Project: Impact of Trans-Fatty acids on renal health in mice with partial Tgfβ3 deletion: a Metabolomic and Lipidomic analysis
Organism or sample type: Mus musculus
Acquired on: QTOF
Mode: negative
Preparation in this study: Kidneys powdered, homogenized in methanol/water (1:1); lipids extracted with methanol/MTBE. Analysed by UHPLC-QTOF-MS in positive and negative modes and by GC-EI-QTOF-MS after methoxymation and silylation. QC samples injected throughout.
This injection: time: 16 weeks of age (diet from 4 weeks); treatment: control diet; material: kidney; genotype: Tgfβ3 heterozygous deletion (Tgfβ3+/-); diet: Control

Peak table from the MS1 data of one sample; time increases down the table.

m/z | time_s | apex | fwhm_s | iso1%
784.548 | 814 | 1.9e3 | 19 | -
793.505 | 815 | 3.2e3 | 18 | 49
791.589 | 815 | 1.8e3 | 8 | 57
862.553 | 815 | 1.1e3 | 14 | -
221.025 | 816 | 1.2e3 | 174 | -
798.562 | 817 | 1.6e3 | 15 | 57
1122.507 | 817 | 1.2e3 | 13 | -
838.560 | 819 | 1.3e3 | 16 | 59
814.546 | 819 | 1.3e3 | 36 | -
1177.459 | 819 | 1.1e3 | 13 | 78
1116.489 | 819 | 9.9e2 | 17 | -
970.517 | 819 | 9.5e2 | 20 | -
1054.521 | 820 | 2.8e3 | 14 | 74
1064.477 | 820 | 1.9e3 | 14 | 71
1013.522 | 820 | 1.9e3 | 15 | -
936.509 | 820 | 1.5e3 | 23 | 82
1000.942 | 820 | 1.4e3 | 280 | -
1132.464 | 820 | 1.3e3 | 13 | -
1049.507 | 820 | 1.2e3 | 19 | -
960.453 | 820 | 1.2e3 | 16 | -
966.471 | 821 | 1.5e3 | 15 | 82
1109.473 | 821 | 1.3e3 | 18 | 88
1095.494 | 821 | 1.3e3 | 14 | -
886.548 | 821 | 1.0e3 | 33 | -
981.940 | 821 | 1.0e3 | 306 | -
902.530 | 822 | 4.3e3 | 14 | 48
908.435 | 822 | 3.9e3 | 12 | 42
892.465 | 822 | 1.8e3 | 12 | 80
990.028 | 822 | 1.7e3 | 16 | 124
910.511 | 822 | 1.0e3 | 39 | 69
862.434 | 822 | 1.0e3 | 20 | 68
975.418 | 822 | 9.7e2 | 13 | -
854.569 | 823 | 4.1e3 | 21 | -
996.490 | 823 | 3.5e3 | 17 | 57
907.430 | 823 | 3.2e3 | 13 | -
922.490 | 823 | 2.0e3 | 17 | 65
744.497 | 823 | 1.8e3 | 21 | -
1000.497 | 823 | 1.4e3 | 16 | -
976.422 | 823 | 1.3e3 | 12 | 50
1014.522 | 823 | 1.0e3 | 17 | -
980.513 | 824 | 3.9e3 | 37 | 55
1048.502 | 824 | 2.2e3 | 16 | -
999.503 | 824 | 1.2e3 | 37 | -
327.234 | 824 | 1.2e3 | 16 | -
965.536 | 826 | 1.3e3 | 47 | -
108.989 | 826 | 1.0e3 | 82 | -
850.486 | 827 | 1.6e3 | 15 | -
934.509 | 827 | 1.1e3 | 33 | -
950.488 | 828 | 1.2e3 | 45 | -
110.983 | 829 | 2.1e3 | 79 | -
852.490 | 829 | 1.3e3 | 18 | -
932.511 | 830 | 1.8e3 | 41 | 60
373.045 | 830 | 1.6e3 | 197 | -
980.936 | 832 | 3.7e3 | 399 | -
875.486 | 832 | 3.4e3 | 22 | -
792.542 | 832 | 2.9e3 | 79 | -
720.496 | 832 | 1.9e3 | 21 | -
838.433 | 832 | 1.6e3 | 19 | 59
872.479 | 832 | 1.6e3 | 34 | 54
951.419 | 832 | 1.6e3 | 25 | -
225.007 | 832 | 1.5e3 | 42 | -
743.540 | 834 | 3.1e3 | 51 | 36
886.508 | 834 | 1.7e3 | 18 | 73
736.549 | 835 | 1.7e3 | 38 | 63
948.491 | 835 | 1.7e3 | 37 | 56
925.443 | 835 | 1.0e3 | 21 | -
1001.508 | 835 | 1.0e3 | 42 | -
1496.068 | 835 | 9.9e2 | 12 | -
952.424 | 836 | 1.7e3 | 24 | 47
868.465 | 837 | 2.5e3 | 20 | 81
937.609 | 837 | 2.2e3 | 14 | 63
303.232 | 837 | 1.8e3 | 19 | -
836.481 | 837 | 1.7e3 | 20 | 49
879.530 | 837 | 1.6e3 | 30 | -
942.469 | 837 | 1.5e3 | 33 | 62
936.454 | 837 | 1.3e3 | 35 | 69
1003.511 | 838 | 3.0e3 | 31 | -
979.507 | 838 | 2.2e3 | 37 | -
1000.528 | 838 | 1.8e3 | 15 | -
957.517 | 838 | 1.3e3 | 50 | -
1000.041 | 839 | 1.7e3 | 12 | 61
793.532 | 839 | 1.5e3 | 33 | -
1045.935 | 840 | 2.9e3 | 301 | 19
878.527 | 840 | 2.7e3 | 27 | -
972.490 | 840 | 2.0e3 | 33 | 68
1023.044 | 840 | 1.3e3 | 16 | 102
210.949 | 840 | 9.7e2 | 21 | -
816.532 | 842 | 3.1e3 | 29 | 48
1004.509 | 842 | 1.7e3 | 35 | -
1025.509 | 842 | 9.8e2 | 43 | -
794.527 | 843 | 1.4e3 | 32 | -
255.233 | 843 | 1.1e3 | 93 | -
123.004 | 843 | 1.0e3 | 36 | -
989.521 | 843 | 9.9e2 | 36 | -
584.526 | 844 | 3.8e3 | 12 | 41
299.027 | 844 | 2.1e3 | 207 | -
683.443 | 844 | 1.6e3 | 12 | -
940.538 | 844 | 1.5e3 | 36 | -
824.564 | 844 | 1.3e3 | 28 | -
915.445 | 844 | 1.3e3 | 23 | -
